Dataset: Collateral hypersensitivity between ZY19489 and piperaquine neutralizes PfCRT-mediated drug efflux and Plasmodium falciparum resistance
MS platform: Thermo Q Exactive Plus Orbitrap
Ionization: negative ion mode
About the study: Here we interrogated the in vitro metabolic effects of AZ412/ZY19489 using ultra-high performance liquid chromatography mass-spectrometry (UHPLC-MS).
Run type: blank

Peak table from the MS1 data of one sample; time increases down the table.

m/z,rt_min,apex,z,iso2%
257.140,18.54,4.5e4,-,-
282.949,18.55,2.2e5,-,-
267.172,18.55,7.1e4,-,-
520.377,18.55,6.4e4,-,-
350.181,18.55,6.3e4,-,-
421.309,18.56,1.1e5,1,-
290.198,18.56,5.0e4,-,-
509.325,18.57,1.8e5,1,-
267.209,18.57,9.2e4,-,-
315.179,18.57,4.9e4,-,-
336.256,18.58,4.4e4,-,-
298.168,18.59,2.4e5,1,-
352.178,18.59,1.4e5,1,-
438.288,18.59,1.3e5,-,-
296.224,18.59,7.1e4,-,-
417.224,18.59,6.2e4,-,-
372.252,18.59,4.8e4,-,-
287.179,18.59,4.3e4,-,-
595.446,18.59,4.3e4,-,-
445.322,18.59,4.3e4,-,-
333.190,18.59,1.0e5,-,-
454.330,18.59,7.8e4,-,-
440.303,18.59,6.9e4,-,-
636.498,18.59,6.4e4,-,-
495.309,18.59,5.8e4,-,-
333.155,18.60,3.3e5,1,-
334.174,18.60,3.0e5,1,16
454.283,18.60,2.4e5,1,-
523.341,18.60,2.4e5,1,-
334.186,18.60,2.1e5,-,-
456.298,18.60,1.7e5,1,-
456.318,18.60,1.6e5,-,-
332.159,18.60,1.4e5,-,-
256.193,18.60,1.0e5,-,-
296.152,18.60,8.4e4,-,-
610.409,18.60,6.7e4,-,-
429.335,18.60,6.0e4,-,-
261.198,18.60,5.0e4,-,-
508.377,18.60,4.8e4,-,-
477.296,18.60,4.8e4,-,-
470.325,18.61,2.0e5,1,20
595.398,18.61,1.3e5,1,-
526.340,18.61,9.7e4,-,-
547.338,18.61,7.3e4,-,-
528.356,18.62,4.0e5,1,-
266.141,18.62,3.4e5,1,-
491.351,18.62,1.7e5,1,-
527.372,18.62,1.1e5,-,-
430.155,18.62,6.1e4,-,-
394.261,18.62,4.6e4,-,-
534.309,18.63,1.9e5,1,-
361.199,18.63,1.7e5,1,-
606.367,18.63,1.4e5,1,-
542.382,18.63,1.2e5,1,-
432.220,18.63,9.6e4,-,-
541.387,18.63,8.1e4,-,-
431.224,18.63,7.2e4,-,-
439.356,18.63,6.8e4,-,-
402.235,18.63,5.9e4,-,-
495.382,18.63,4.6e4,-,-
476.227,18.63,4.5e4,-,-
270.208,18.64,2.9e5,1,-
326.216,18.64,2.7e5,1,-
368.318,18.64,1.3e5,-,-
343.133,18.64,1.3e5,-,-
349.197,18.64,1.3e5,-,-
406.244,18.64,1.2e5,-,-
567.403,18.64,6.9e4,-,-
405.247,18.64,6.5e4,-,-
325.219,18.64,6.3e4,-,-
360.187,18.64,5.9e4,-,-
346.201,18.64,5.7e4,-,-
493.366,18.64,4.6e4,-,-
371.226,18.64,4.5e4,-,-
428.314,18.66,3.1e5,1,-
374.218,18.66,1.6e5,1,-
369.226,18.66,1.2e5,-,-
373.221,18.66,8.4e4,-,-
425.340,18.67,2.7e5,1,-
438.360,18.67,4.3e4,-,-
250.182,18.68,1.5e5,1,-
294.245,18.68,8.9e4,-,-
352.214,18.69,1.4e5,-,-
331.225,18.69,8.1e4,-,-
295.240,18.69,5.0e4,-,-
415.356,18.70,9.7e4,1,-
354.193,18.70,8.4e4,-,-
470.398,18.70,6.9e4,-,-
364.197,18.70,6.7e4,-,-
374.182,18.70,5.4e4,-,-
327.194,18.70,5.0e4,-,-
342.194,18.71,2.1e5,1,-
285.183,18.71,1.2e5,-,-
457.403,18.71,1.0e5,1,-
332.166,18.71,8.7e4,-,-
287.151,18.71,4.4e4,-,-
469.366,18.73,1.9e5,1,-
510.393,18.73,7.8e4,1,-
362.182,18.73,6.0e4,-,-
509.361,18.74,2.9e5,1,-
337.287,18.74,2.1e5,1,-
396.219,18.74,1.1e5,-,-
319.217,18.74,9.4e4,-,-
395.223,18.74,8.1e4,-,-
409.345,18.74,7.1e4,-,-
277.146,18.74,4.6e4,-,-
318.185,18.75,1.6e5,1,31
328.178,18.75,1.2e5,-,-
347.212,18.75,7.9e4,-,-
348.202,18.76,2.3e5,1,-
362.199,18.76,1.2e5,-,-
313.251,18.76,7.6e4,-,-
307.042,18.76,7.0e4,-,-
252.198,18.77,2.9e5,1,-
267.209,18.77,1.3e5,1,-
347.205,18.77,1.1e5,-,-
355.298,18.77,6.9e4,-,-
479.351,18.77,6.5e4,-,-
304.195,18.77,4.8e4,-,-
284.151,18.79,2.9e5,1,-
267.161,18.79,5.1e4,-,-
294.209,18.80,2.0e5,1,-
299.199,18.80,1.7e5,1,-
369.314,18.81,7.7e4,-,-
428.351,18.81,5.3e4,-,-
362.220,18.81,5.2e4,-,-
269.140,18.81,5.1e4,-,-
264.161,18.82,1.8e5,1,-
250.146,18.82,1.4e5,-,-
522.356,18.82,1.2e5,1,-
389.289,18.82,7.0e4,-,-
346.261,18.82,5.6e4,-,-
411.240,18.83,2.2e5,1,-
291.173,18.83,1.9e5,-,-
390.286,18.83,1.4e5,-,-
331.180,18.83,1.0e5,-,-
333.202,18.83,7.7e4,-,-
305.188,18.83,7.2e4,-,-
336.183,18.83,7.1e4,-,-
377.295,18.83,5.1e4,-,-
335.199,18.83,5.0e4,-,-
448.328,18.84,7.0e4,-,-
378.191,18.84,6.3e4,-,-
392.176,18.84,5.4e4,-,-
415.211,18.84,4.7e4,-,-
358.205,18.85,1.0e5,-,-
354.303,18.85,9.0e4,-,-
340.178,18.85,5.1e4,-,-
326.218,18.85,4.5e4,-,-
325.178,18.85,4.4e4,-,-
473.325,18.86,3.3e5,1,-
282.149,18.86,2.8e5,1,32
360.183,18.86,1.4e5,-,-
434.312,18.86,6.6e4,-,-
334.225,18.86,6.4e4,-,-
374.198,18.86,5.4e4,-,-
252.161,18.87,3.3e5,1,-
536.372,18.87,1.7e5,1,-
327.266,18.87,8.9e4,-,-
359.187,18.87,8.6e4,-,-
470.325,18.87,7.0e4,-,-
531.439,18.87,6.8e4,-,-
294.220,18.87,5.9e4,-,-
329.282,18.87,5.3e4,-,-
353.209,18.87,4.8e4,-,-
467.314,18.88,3.8e5,1,-
543.367,18.88,1.4e5,1,-
539.372,18.88,1.3e5,1,-
344.194,18.88,1.3e5,1,106
374.178,18.88,9.8e4,-,-
329.171,18.88,7.3e4,-,-
451.319,18.88,7.0e4,-,-
464.315,18.88,6.8e4,-,-
265.126,18.88,6.7e4,-,-
373.182,18.88,6.4e4,-,-
268.229,18.88,6.2e4,-,-
550.388,18.88,6.2e4,-,-
489.296,18.88,5.8e4,-,-
594.451,18.88,5.3e4,-,-
555.367,18.88,4.7e4,-,-
515.372,18.88,4.5e4,-,-
322.165,18.89,3.3e5,1,-
521.361,18.89,1.6e5,1,-
469.330,18.89,1.5e5,1,-
523.377,18.89,1.4e5,1,-
484.341,18.89,1.3e5,1,-
438.108,18.89,1.2e5,-,-
503.312,18.89,1.1e5,-,-
553.388,18.89,1.1e5,-,-
336.150,18.89,9.1e4,-,-
360.202,18.89,7.3e4,-,-
301.186,18.89,7.1e4,-,-
418.185,18.89,5.8e4,-,-
366.194,18.89,5.4e4,-,-
417.189,18.89,5.0e4,-,-
380.157,18.89,4.3e4,-,-
537.356,18.90,3.1e5,1,-
357.277,18.90,1.5e5,-,-
493.366,18.90,5.7e4,-,-
557.383,18.90,5.3e4,-,-
266.213,18.91,3.9e5,1,-
325.214,18.91,2.6e5,-,-
519.346,18.91,1.5e5,1,-
538.388,18.91,6.3e4,-,-
494.314,18.91,5.1e4,-,-
372.252,18.91,4.6e4,-,-
401.216,18.92,4.2e5,1,33
580.471,18.92,3.5e5,1,-
388.272,18.92,2.6e5,1,-
341.209,18.92,2.6e5,1,-
350.235,18.92,2.2e5,1,-
360.294,18.92,1.5e5,1,-
353.318,18.92,1.1e5,-,-
310.167,18.92,1.1e5,-,-
498.356,18.92,9.9e4,-,-
430.205,18.92,9.4e4,-,-
551.372,18.92,9.0e4,-,-
429.209,18.92,8.5e4,-,-
359.171,18.92,7.3e4,-,-
341.986,18.92,7.1e4,-,-
386.218,18.92,6.1e4,-,-
505.330,18.92,6.0e4,-,-
392.210,18.92,5.9e4,-,-
271.156,18.92,5.8e4,-,-
312.230,18.92,5.7e4,-,-
400.220,18.92,5.6e4,-,-
593.383,18.93,6.6e4,-,-
346.242,18.93,5.9e4,-,-
404.301,18.93,5.9e4,-,-
636.498,18.93,5.7e4,-,-
356.282,18.93,5.6e4,-,-
384.313,18.93,4.9e4,-,-
302.234,18.93,4.6e4,-,-
385.309,18.94,3.8e5,1,-
420.277,18.94,1.6e5,-,-
540.403,18.94,8.8e4,-,-
426.324,18.94,7.5e4,-,-
422.293,18.94,7.5e4,-,-
554.382,18.94,6.5e4,-,-
314.154,18.94,6.0e4,-,-
295.162,18.94,4.5e4,-,-
375.280,18.95,4.2e5,1,32
257.188,18.95,3.6e5,1,-
370.261,18.95,3.3e5,1,-
289.167,18.95,1.5e5,-,-
293.165,18.95,1.3e5,-,-
383.293,18.95,1.3e5,1,-
280.157,18.95,9.8e4,-,-
354.266,18.95,9.2e4,-,-
427.355,18.95,8.1e4,-,-
305.174,18.95,7.4e4,-,-
411.324,18.95,6.8e4,-,-
387.251,18.95,6.2e4,-,-
382.261,18.95,6.1e4,-,-
596.430,18.95,4.7e4,-,-
370.225,18.96,4.2e5,1,-
318.906,18.96,3.0e5,-,-
316.909,18.96,2.1e5,-,-
566.456,18.96,1.6e5,1,-
320.903,18.96,1.4e5,-,-
390.249,18.96,1.1e5,-,-
277.193,18.96,1.0e5,-,-
412.272,18.96,1.0e5,-,-
344.209,18.96,9.4e4,-,-
452.303,18.96,8.6e4,-,-
277.170,18.96,6.3e4,-,-
346.181,18.96,5.5e4,-,-
375.207,18.96,5.3e4,-,-
409.224,18.96,5.2e4,-,-
389.253,18.96,4.9e4,-,-
483.382,18.96,4.6e4,-,-
424.214,18.96,4.5e4,-,-
410.293,18.96,4.4e4,-,-
441.335,18.97,1.3e5,-,-
372.277,18.97,8.4e4,-,-
352.251,18.97,7.3e4,-,-
429.298,18.98,1.8e5,1,-
424.308,18.98,1.5e5,1,-
303.194,18.98,1.5e5,-,-
382.309,18.98,6.9e4,-,-
533.434,18.98,5.5e4,-,-
307.180,18.98,5.2e4,-,-
358.144,18.98,4.7e4,-,-
336.215,18.98,4.6e4,-,-
396.296,18.99,6.9e4,-,-
437.340,18.99,6.0e4,-,-
292.204,18.99,4.8e4,-,-
309.172,19.00,4.9e4,-,-
453.371,19.01,4.2e5,1,-
461.183,19.01,2.2e5,1,-
255.172,19.01,1.4e5,-,-
470.398,19.01,6.4e4,-,-
299.151,19.01,5.7e4,-,-
265.193,19.01,4.5e4,-,-
318.185,19.02,2.6e5,1,32
393.350,19.02,2.2e5,1,-
387.324,19.02,8.8e4,-,-
388.246,19.02,6.7e4,-,-
269.140,19.02,6.3e4,-,-
510.365,19.02,5.6e4,-,-
442.319,19.02,4.6e4,-,-
411.240,19.02,4.3e4,-,-
484.377,19.03,1.2e5,1,-
565.424,19.03,8.3e4,-,-
369.981,19.03,4.3e4,-,-
293.188,19.04,2.2e5,1,-
315.182,19.04,6.0e4,-,-
300.183,19.05,4.2e5,-,-
387.237,19.05,2.1e5,1,32
281.188,19.05,1.6e5,-,-
319.217,19.05,1.4e5,-,-
262.146,19.05,9.7e4,-,-
254.213,19.05,7.6e4,-,-
283.156,19.05,7.0e4,-,-
310.276,19.05,7.0e4,-,-
414.299,19.05,6.4e4,-,-
393.241,19.05,6.0e4,-,-
372.260,19.05,5.4e4,-,-
276.055,19.05,5.2e4,-,-
345.219,19.05,5.1e4,-,-
330.209,19.05,5.0e4,-,-
409.309,19.05,4.4e4,-,-
327.230,19.06,3.5e5,1,-
469.366,19.06,1.4e5,1,-
283.175,19.06,1.2e5,-,-
340.287,19.06,9.5e4,-,-
335.170,19.06,7.9e4,-,-
329.177,19.06,4.8e4,-,-
321.214,19.06,4.7e4,-,-
370.309,19.06,4.4e4,-,-
376.235,19.07,1.2e5,-,-
309.183,19.07,8.2e4,-,-
388.197,19.07,6.3e4,-,-
352.191,19.07,5.5e4,-,-
482.387,19.08,5.3e4,-,-
482.362,19.08,5.2e4,-,-
366.303,19.09,3.7e5,1,46
445.188,19.09,3.1e5,1,-
251.214,19.09,2.7e5,1,-
308.188,19.09,1.8e5,-,-
353.319,19.09,1.4e5,1,-
386.329,19.09,1.1e5,1,-
304.214,19.09,1.1e5,-,-
413.340,19.09,1.1e5,-,-
422.366,19.09,5.6e4,-,-
293.183,19.09,5.0e4,-,-
307.175,19.09,4.8e4,-,-
349.197,19.09,4.5e4,-,-
255.209,19.10,2.5e5,1,-
308.261,19.10,1.9e5,1,-
291.186,19.10,1.8e5,-,-
525.392,19.10,1.3e5,-,-
304.170,19.10,1.2e5,-,-
487.257,19.10,9.8e4,-,-
267.209,19.10,8.9e4,-,-
297.148,19.10,6.3e4,-,-
526.424,19.10,5.6e4,-,-
495.382,19.10,5.6e4,-,-
487.377,19.10,5.5e4,-,-
386.293,19.10,4.8e4,-,-
370.278,19.10,4.5e4,-,-
419.205,19.10,4.3e4,-,-
377.295,19.10,4.3e4,-,-
324.180,19.11,2.2e5,-,-
278.154,19.11,1.4e5,-,-
511.377,19.11,1.2e5,1,-
440.124,19.11,6.5e4,-,-
369.248,19.11,6.1e4,-,-
361.228,19.11,5.5e4,-,-
322.276,19.11,5.2e4,-,-
338.271,19.12,4.0e5,1,-
469.330,19.12,2.8e5,1,-
262.182,19.12,1.7e5,1,-
338.166,19.12,1.5e5,-,-
498.393,19.12,8.5e4,-,-
346.209,19.12,6.4e4,-,-
362.231,19.12,6.4e4,-,-
443.387,19.12,5.8e4,-,-
376.194,19.12,5.5e4,-,-
527.408,19.12,5.3e4,-,-
444.296,19.12,5.3e4,-,-
577.435,19.12,4.6e4,-,-
417.209,19.12,4.3e4,-,-
471.262,19.13,3.8e5,1,-
250.218,19.13,1.5e5,-,-
271.204,19.13,1.2e5,-,-
542.419,19.13,1.2e5,-,-
539.372,19.13,8.6e4,-,-
490.265,19.13,8.4e4,-,-
541.387,19.13,8.2e4,-,-
524.408,19.13,6.3e4,-,-
400.290,19.13,5.9e4,-,-
467.162,19.13,5.7e4,-,-
306.172,19.13,5.3e4,-,-
497.361,19.13,4.8e4,-,-
537.392,19.13,4.7e4,-,-
352.287,19.13,4.5e4,-,-
593.419,19.14,5.1e4,-,-
575.370,19.14,4.9e4,-,-
592.435,19.14,4.9e4,-,-
